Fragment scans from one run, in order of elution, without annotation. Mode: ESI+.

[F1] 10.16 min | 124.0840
77.0620  1
83.0601  3
107.0581  1
124.0867  100

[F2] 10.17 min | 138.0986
83.0605  100
121.0753  61

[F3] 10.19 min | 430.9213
90.9765  21
158.9663  24
181.0812  6
197.0761  6
226.9532  100
228.9519  8
230.0105  6
230.9836  7
314.9643  7
321.0259  7
362.9269  6
365.1331  15
376.7295  6
428.3082  17
429.1958  6
429.2418  18
429.2827  35
429.3158  19

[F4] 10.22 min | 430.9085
90.9786  35
158.9677  20
165.0943  6
170.0392  6
207.0523  6
217.1022  6
226.9512  100
227.1339  7
250.8787  6
251.0881  6
270.9330  5
286.0909  6
387.1003  5
428.3091  32
428.3619  7
429.2348  9
429.2862  37
429.3736  7

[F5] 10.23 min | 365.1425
87.9790  12
89.0614  11
90.9778  96
124.0451  10
148.0859  13
158.9618  62
161.0198  16
163.0322  10
163.0734  11
191.0120  17
226.9524  100
229.0051  14
251.1298  16
293.1405  11
294.9920  10
305.1707  10
363.1501  14
363.2572  24

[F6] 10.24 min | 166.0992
84.0422  4
107.0618  4
124.0868  76
125.0898  5
148.0873  4
166.0976  100

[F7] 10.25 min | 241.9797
87.9774  44
90.9780  64
91.0971  67
107.9690  87
133.9734  62
134.1067  82
195.9614  59
198.1002  51
201.0901  59
218.1251  59
240.1529  100

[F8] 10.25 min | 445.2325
77.9691  4
101.0696  5
104.9935  4
130.1006  4
160.0456  4
177.0130  3
183.0607  4
263.9543  9
286.9820  3
311.2196  4
313.9342  4
331.9439  9
346.2334  4
386.2467  5
399.2330  7
443.2219  6
443.3316  48
445.2390  100

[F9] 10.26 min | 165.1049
83.0598  8
84.0465  9
107.0619  9
124.0864  100
125.0845  8
147.0938  5
148.0878  10

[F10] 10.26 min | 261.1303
90.9768  10
125.0882  3
126.0107  4
126.0289  13
148.0052  3
149.0649  3
171.0373  4
174.9879  5
187.1169  4
215.0884  4
220.8658  3
231.0984  3
243.1555  4
246.1177  3
259.1501  3
261.1296  100

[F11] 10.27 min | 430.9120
90.9780  27
106.9658  7
158.9652  35
176.0442  6
226.9505  100
227.9549  6
245.1112  5
294.9406  6
295.9768  5
317.8783  8
359.1912  6
360.9803  6
362.9184  8
365.1448  6
428.3120  19
429.2104  11
429.2479  8
429.2863  67

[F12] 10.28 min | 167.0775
81.9302  5
109.9610  5
120.0816  4
124.0868  100
125.0602  5
125.0881  25
138.1075  6
148.0855  9
149.0848  9
151.0106  8
152.0153  7

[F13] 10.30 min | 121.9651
121.9669  100
122.0972  99

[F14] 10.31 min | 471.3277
80.9453  5
90.9728  4
129.9753  4
147.0154  4
180.0736  5
191.0283  5
226.9514  9
276.0325  4
281.1331  9
295.1484  4
295.8979  7
305.1733  4
320.1498  4
337.1047  9
410.4297  4
435.4119  4
469.1886  6
471.3291  100

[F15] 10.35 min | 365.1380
90.9756  20
124.0878  2
158.9673  8
161.0209  3
183.0602  4
226.9085  2
226.9539  25
233.0185  2
253.9266  2
256.2210  3
267.7380  3
277.1870  2
295.1534  2
322.1451  2
327.1653  2
363.1663  2
363.2098  4
365.1363  100

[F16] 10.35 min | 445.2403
135.0781  6
140.0701  6
191.0205  6
218.8486  5
226.9768  6
231.0418  7
243.9418  5
263.9565  14
331.9467  9
343.1670  8
390.1796  8
399.2404  17
402.4782  5
425.2577  5
443.2198  11
443.2535  11
443.3345  48
445.2409  100

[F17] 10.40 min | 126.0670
83.0690  7
84.0483  7
84.0599  11
84.0800  12
96.0743  7
107.0599  7
126.0659  100

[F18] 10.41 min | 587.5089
148.0079  17
195.9716  19
235.9632  26
236.1354  9
276.0193  9
285.9244  9
337.0933  9
368.9503  15
428.8998  13
453.2491  12
466.0689  10
494.8840  10
496.8784  10
512.1625  14
524.1982  10
584.0652  12
585.5582  12
587.5026  100

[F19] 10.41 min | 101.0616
83.0861  100

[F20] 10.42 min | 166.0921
84.0460  6
124.0868  100
125.0850  15

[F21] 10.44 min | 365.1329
87.0463  2
90.9754  19
158.9344  3
158.9655  15
159.9662  3
163.0689  2
176.9717  2
181.0764  4
196.0007  2
226.9560  21
227.9468  2
231.0928  2
237.1130  2
254.1470  2
262.8039  2
307.3546  3
319.1912  2
365.1367  100

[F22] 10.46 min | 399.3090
123.0432  7
153.0494  4
183.1356  4
189.0448  6
223.0975  5
233.0287  5
233.0582  7
236.1133  5
237.1060  4
247.0796  4
263.9603  10
271.0819  4
329.0534  5
332.0230  4
379.2962  4
397.2504  5
397.2942  9
399.3075  100

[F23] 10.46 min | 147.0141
121.9659  9
122.9664  4
123.9644  100
133.9596  11

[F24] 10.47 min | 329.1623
87.0456  44
90.9765  100
148.0808  28
149.0893  47
158.9569  34
162.0088  26
165.1124  34
183.0603  40
184.0992  30
187.0995  27
202.0254  28
213.9875  36
241.0237  29
283.1527  73
291.1529  33
304.0589  31
311.2299  43
327.2311  28

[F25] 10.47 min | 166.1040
84.0442  7
124.0871  100
125.0771  5
148.0856  6

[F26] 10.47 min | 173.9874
107.9658  100
131.0199  29
131.0698  25
160.8861  34

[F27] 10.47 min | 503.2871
163.1157  4
182.1264  5
184.9835  4
191.0208  4
191.9393  4
233.0224  9
275.1377  4
317.8887  4
364.9822  4
367.1998  4
371.1150  4
418.9857  4
457.2827  5
500.3803  4
501.2700  4
501.3329  10
501.3845  6
503.2844  100

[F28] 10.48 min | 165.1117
83.0633  7
84.0469  7
123.0914  6
124.0871  100
125.0691  9
125.0941  9
136.1324  6
148.0865  8
165.1125  42

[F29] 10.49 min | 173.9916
128.0172  90
131.0802  71
134.0807  100
156.0739  74

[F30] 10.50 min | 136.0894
135.0703  15
135.0908  46
136.0863  100

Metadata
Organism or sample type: Homo sapiens
MS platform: impact
Study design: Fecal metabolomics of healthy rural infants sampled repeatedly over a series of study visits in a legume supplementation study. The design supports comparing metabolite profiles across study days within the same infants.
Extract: ethanol-water (9:1)
Material: feces
Clinical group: healthy
Time: day 12
Method: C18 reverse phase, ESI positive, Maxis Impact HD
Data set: Malawi Legume Study
